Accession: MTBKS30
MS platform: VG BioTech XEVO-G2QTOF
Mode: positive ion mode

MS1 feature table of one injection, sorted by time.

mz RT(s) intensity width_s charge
113.015 583 3.8e2 2 -
354.411 583 3.5e2 1 1
255.232 583 4.2e2 3 -
184.986 585 8.1e2 2 -
163.038 585 3.3e2 1 -
131.532 585 3.2e2 0 -
186.980 587 3.7e2 4 -
163.040 587 4.8e2 2 -
113.017 587 3.8e2 1 -
91.504 588 3.2e2 1 -
454.292 588 4.0e2 2 -
224.165 589 4.3e2 1 -
90.507 589 6.8e2 1 -
496.349 589 4.8e2 1 -
184.987 590 7.8e2 4 -
255.227 590 4.4e2 1 -
255.233 590 3.7e2 2 -
454.288 591 3.3e2 1 1
90.506 591 5.4e2 2 -
186.985 591 3.3e2 3 -
112.518 594 4.3e2 4 1
163.038 595 4.7e2 3 -
496.342 595 3.6e2 1 -
255.235 596 3.2e2 0 -
90.508 597 4.4e2 1 -
163.041 597 3.7e2 1 -
142.121 598 3.2e2 1 -
224.166 598 3.4e2 2 -
223.985 599 3.5e2 1 -
91.503 599 3.2e2 1 -
163.035 599 3.1e2 1 -
142.125 601 3.6e2 1 -
111.521 602 6.7e2 8 -
186.980 602 5.0e2 2 -
141.982 602 3.1e2 4 -
224.164 603 3.5e2 1 -
113.016 603 3.8e2 3 -
131.533 604 3.5e2 2 -
223.988 605 3.5e2 3 -
113.017 605 4.4e2 1 -
163.038 605 4.0e2 1 -
141.982 605 3.9e2 1 -
142.123 606 3.4e2 3 -
224.162 606 3.5e2 1 -
156.990 607 3.1e2 3 -
186.984 607 3.6e2 1 -
110.019 607 3.4e2 1 -
223.987 608 4.0e2 1 1
163.039 608 3.2e2 3 -
283.262 608 3.6e2 2 -
184.988 609 8.9e2 1 -
224.165 609 4.0e2 2 -
142.123 610 3.1e2 3 -
140.996 610 3.2e2 1 -
149.025 611 4.4e2 3 -
163.037 611 3.7e2 2 -
90.510 611 3.9e2 1 -
224.165 613 3.3e2 3 -
111.521 613 6.1e2 8 -
163.039 613 4.6e2 7 -
186.981 614 4.6e2 2 -
255.230 614 3.5e2 1 -
91.502 614 3.4e2 1 -
113.017 614 4.8e2 2 -
223.992 614 3.4e2 1 -
90.503 615 4.0e2 1 -
131.532 615 3.9e2 1 -
112.518 615 5.2e2 1 -
142.122 615 3.3e2 1 -
223.987 615 4.0e2 1 -
90.506 616 7.6e2 1 -
90.503 617 5.8e2 1 -
186.983 617 3.8e2 1 -
224.164 618 3.3e2 2 -
224.167 618 4.5e2 1 -
223.990 618 3.2e2 1 -
111.521 618 6.3e2 1 -
113.017 619 3.8e2 1 -
283.263 619 6.6e2 5 -
141.983 619 3.2e2 1 -
224.163 621 4.2e2 3 -
283.265 621 6.9e2 2 -
142.122 621 3.7e2 1 -
283.264 622 5.0e2 1 -
90.509 622 3.4e2 1 -
283.260 622 6.4e2 3 -
223.988 623 5.1e2 4 -
186.978 623 3.4e2 2 -
112.519 625 3.7e2 2 -
224.168 625 3.5e2 1 -
139.987 625 7.1e2 6 -
113.017 625 5.3e2 3 -
131.533 626 3.7e2 4 -
163.035 626 3.1e2 1 -
186.982 626 3.5e2 3 -
163.036 627 3.2e2 1 -
186.982 628 3.4e2 2 -
301.218 628 3.7e2 1 1
113.016 628 3.7e2 4 -
163.037 629 4.8e2 1 -
283.263 629 6.8e2 3 -
223.989 629 4.4e2 1 -
284.914 629 3.7e2 1 -
255.211 629 3.6e2 3 -
173.132 629 5.0e2 4 -
141.982 629 3.8e2 1 -
131.533 629 3.8e2 6 -
301.214 629 3.4e2 1 -
283.264 630 6.8e2 3 -
90.506 630 6.5e2 3 -
173.132 631 3.1e2 2 -
90.504 632 4.5e2 1 -
223.990 632 4.1e2 2 -
163.039 633 5.0e2 1 -
283.257 634 5.3e2 2 -
141.981 634 3.8e2 1 -
91.504 635 3.2e2 2 -
163.041 636 3.9e2 1 -
112.517 636 3.5e2 1 -
131.535 636 3.2e2 1 -
91.504 637 3.2e2 1 -
186.981 637 3.8e2 4 -
223.991 637 3.8e2 1 -
184.982 637 5.8e2 2 -
223.989 637 5.1e2 3 -
182.961 637 3.5e2 4 -
112.519 639 3.5e2 3 -
141.983 639 3.3e2 3 -
224.164 639 3.2e2 4 -
184.983 641 6.9e2 1 -
223.986 641 3.8e2 2 -
111.518 641 5.3e2 1 -
91.502 641 3.3e2 1 -
284.912 642 3.4e2 3 -
283.270 642 3.7e2 1 -
186.982 642 4.8e2 7 -
224.165 642 4.1e2 1 -
91.505 643 3.2e2 2 -
142.122 643 3.3e2 2 -
90.505 644 7.8e2 6 -
186.978 644 4.0e2 2 -
140.995 644 3.6e2 2 -
131.533 644 3.4e2 4 -
284.910 644 3.8e2 4 -
111.521 644 8.2e2 5 -
113.017 645 4.4e2 3 -
112.519 645 4.6e2 3 -
91.502 645 3.1e2 1 -
141.985 646 3.6e2 3 -
224.164 647 5.5e2 4 -
224.167 648 4.3e2 1 -
90.502 648 3.1e2 1 -
224.169 649 3.5e2 1 -
255.230 650 5.5e2 1 1
281.251 650 3.5e2 1 -
227.199 651 3.6e2 1 -
284.262 652 5.8e2 1 -
297.243 652 3.5e2 1 -
363.308 652 3.5e2 3 -
570.603 652 4.2e2 1 -
171.148 652 4.6e2 1 -
85.075 652 3.8e2 1 -
570.591 652 5.6e2 1 1
658.510 652 3.1e2 1 -
354.407 652 3.1e2 2 -
255.232 652 7.2e2 3 -
571.603 652 3.5e2 2 1
227.198 653 5.3e2 1 -
445.122 653 4.3e2 1 -
255.228 653 6.4e2 1 -
249.257 653 5.2e2 2 -
265.258 653 3.1e2 1 -
526.433 653 5.8e2 1 -
614.475 653 3.5e2 0 -
223.988 653 4.8e2 2 -
465.382 653 4.0e2 1 -
503.333 653 4.6e2 1 -
284.270 653 6.9e2 1 -
466.405 653 4.9e2 1 -
279.228 654 6.1e2 1 -
599.632 654 7.7e2 1 -
547.362 654 3.7e2 2 1
599.640 654 6.7e2 2 1
570.456 654 5.2e2 4 -
465.377 654 5.0e2 2 1
482.403 654 6.2e2 3 1
459.305 654 6.1e2 4 -
503.341 654 5.8e2 3 -
255.231 656 6.0e2 5 -
354.409 656 4.8e2 3 -
658.512 656 3.8e2 3 -
421.355 656 5.7e2 4 -
378.332 656 3.2e2 3 -
421.350 656 8.2e2 3 -
249.257 656 7.9e2 4 1
438.371 656 3.8e2 2 -
333.299 656 3.8e2 2 -
415.283 656 4.8e2 4 -
422.384 656 4.3e2 3 -
510.419 656 3.5e2 3 -
614.493 656 3.3e2 1 -
411.207 656 3.1e2 0 -
181.120 656 6.9e2 3 -
599.401 656 4.7e2 1 -
109.101 656 3.2e2 2 -
297.243 656 6.0e2 4 -
153.128 656 5.1e2 6 -
373.259 656 4.3e2 3 -
279.095 656 3.1e2 1 -
110.020 657 4.4e2 5 -
617.421 657 4.1e2 2 -
371.256 657 3.8e2 3 -
352.324 657 5.9e2 3 -
526.430 657 6.8e2 5 -
317.211 657 3.1e2 2 -
482.401 657 7.2e2 1 -
599.413 657 4.1e2 1 -
635.415 657 4.0e2 4 -
171.149 657 7.9e2 2 -
547.362 657 4.0e2 3 -
591.383 657 6.4e2 1 -
181.123 657 5.5e2 2 -
236.144 657 3.5e2 1 -
465.384 657 3.5e2 1 -
268.083 658 3.8e2 1 -
333.298 658 4.1e2 0 -
465.377 658 3.5e2 1 -
598.621 658 3.3e2 0 -
112.087 658 3.3e2 2 -
570.462 658 4.7e2 1 -
268.080 658 5.2e2 0 -
482.404 658 8.2e2 1 1
438.381 658 5.0e2 3 -
466.411 658 3.4e2 2 -
130.156 658 3.3e2 1 -
421.358 659 4.8e2 1 -
679.451 659 3.5e2 1 -
279.097 659 3.3e2 1 -
459.294 659 3.8e2 2 -
179.066 659 3.7e2 1 -
635.414 659 3.4e2 1 -
465.383 659 3.1e2 0 -
421.345 659 5.3e2 1 -
459.312 659 5.2e2 2 -
415.284 659 4.9e2 1 -
235.179 659 3.1e2 1 -
354.409 659 4.4e2 2 -
181.119 659 3.3e2 2 -
503.332 659 4.8e2 1 -
482.396 659 4.1e2 1 -
255.235 659 4.0e2 1 -
526.422 659 3.9e2 1 -
570.460 659 3.7e2 2 -
235.139 659 3.5e2 1 -
614.479 659 3.2e2 2 -
184.131 660 3.2e2 2 -
207.159 660 3.9e2 1 -
595.277 660 3.5e2 1 -
333.291 660 3.2e2 1 -
333.300 660 5.6e2 2 -
371.253 660 4.7e2 2 -
225.164 660 4.2e2 1 -
391.284 660 5.2e2 2 -
438.378 660 5.1e2 2 -
297.245 660 5.1e2 1 -
723.464 660 3.2e2 1 -
421.353 660 4.4e2 2 -
394.357 660 3.2e2 1 -
279.159 660 3.4e2 2 -
295.226 660 3.3e2 1 -
752.221 660 3.8e2 1 -
255.231 660 3.7e2 3 -
626.655 660 5.2e2 1 -
282.254 660 3.8e2 2 -
251.192 660 3.1e2 1 -
459.312 661 4.1e2 2 -
711.205 661 3.2e2 1 -
226.177 661 4.6e2 2 -
731.136 661 7.2e2 1 1
179.068 661 4.7e2 2 -
710.205 661 8.5e2 2 -
752.228 661 3.6e2 2 -
297.241 661 4.3e2 1 -
482.403 661 4.1e2 1 -
711.218 661 3.4e2 1 -
752.213 661 6.2e2 1 -
731.149 661 4.6e2 1 1
225.162 661 4.4e2 1 -
763.230 661 4.0e2 2 1
795.235 661 3.9e2 1 -
187.126 661 3.8e2 2 -
753.232 661 3.5e2 1 -
128.105 661 5.4e2 0 -
626.664 661 4.3e2 1 -
503.335 661 3.3e2 2 -
694.178 661 5.0e2 1 -
731.132 661 5.0e2 1 -
235.140 661 4.6e2 1 -
245.113 661 3.2e2 3 -
282.250 662 3.6e2 2 -
153.134 662 4.4e2 0 -
268.268 662 4.1e2 3 -
295.226 662 3.6e2 3 -
354.403 662 3.5e2 1 -
240.159 662 5.5e2 1 -
635.404 662 3.2e2 3 -
526.432 662 4.1e2 1 -
240.165 662 3.1e2 1 -
391.280 662 4.0e2 1 -
251.183 663 3.3e2 0 -
315.258 663 3.2e2 1 -
225.170 663 6.5e2 1 -
207.159 663 4.6e2 1 1
226.178 663 5.6e2 2 -
356.352 663 5.0e2 2 -
241.166 663 4.7e2 0 -
297.236 663 3.1e2 1 -
777.243 663 4.8e2 1 -
315.249 663 4.2e2 1 -
284.262 663 3.8e2 1 -
421.352 663 3.3e2 1 -
226.182 664 4.0e2 2 -
563.189 664 3.3e2 2 -
315.255 664 3.6e2 2 -
590.393 664 3.2e2 1 -
293.209 664 3.1e2 2 -
257.263 664 6.3e2 0 -
268.080 664 3.5e2 3 -
225.167 665 6.5e2 7 -
245.114 665 3.7e2 3 -
297.244 665 4.3e2 2 -
171.148 665 8.9e2 7 -
240.158 665 5.1e2 1 -
354.410 665 4.5e2 2 -
235.181 665 3.4e2 2 -
207.158 665 4.5e2 3 -
184.131 666 4.5e2 2 -
622.269 666 8.4e2 0 -
391.283 666 4.6e2 5 -
794.240 666 3.9e2 1 -
100.074 666 3.3e2 0 -
124.086 666 4.4e2 1 -
251.187 666 3.2e2 1 -
136.021 666 3.3e2 3 -
282.282 666 3.1e2 1 -
793.247 667 5.6e2 2 -
153.140 667 4.3e2 2 -
207.158 667 4.7e2 1 -
235.178 667 4.6e2 1 -
279.232 667 4.8e2 3 -
284.292 667 3.2e2 1 -
242.283 667 3.1e2 1 -
371.103 667 3.7e2 1 -
191.961 667 3.7e2 1 -
245.117 667 3.7e2 2 -
391.285 668 5.0e2 1 -
338.331 668 4.3e2 1 -
184.133 668 4.7e2 5 -
240.159 668 6.9e2 2 -
254.154 668 3.6e2 5 -
282.278 668 4.5e2 2 -
158.118 668 3.1e2 2 -
279.236 668 4.7e2 1 -
255.234 669 3.4e2 1 -
207.158 669 5.7e2 2 -
251.185 669 3.9e2 2 -
282.220 669 6.5e2 2 1
112.086 669 4.6e2 2 -
112.089 669 4.3e2 1 -
102.074 669 3.3e2 1 -
235.184 669 3.3e2 1 -
267.270 669 4.1e2 1 -
391.284 669 3.4e2 1 -
142.098 669 3.3e2 1 -
226.177 670 8.0e2 1 -
295.220 670 4.4e2 1 -
149.024 670 4.5e2 4 -
171.151 670 6.0e2 1 -
354.410 670 4.6e2 2 -
187.127 670 3.1e2 2 -
200.167 670 3.7e2 2 -
153.138 671 5.1e2 6 -
226.184 671 3.4e2 1 -
279.093 671 3.5e2 1 -
142.100 671 3.7e2 1 -
245.117 671 3.8e2 1 -
184.134 671 3.9e2 1 -
592.255 671 4.9e2 1 -
200.164 671 3.6e2 4 -
256.261 671 3.5e2 2 -
272.280 672 7.1e2 0 -
207.158 672 5.8e2 4 -
226.180 672 4.7e2 1 -
289.141 672 3.9e2 1 -
592.276 672 5.7e2 2 -
202.179 672 4.1e2 1 -
338.334 672 4.0e2 1 -
182.191 672 3.1e2 1 -
279.233 672 3.4e2 2 -
245.110 672 3.1e2 1 -
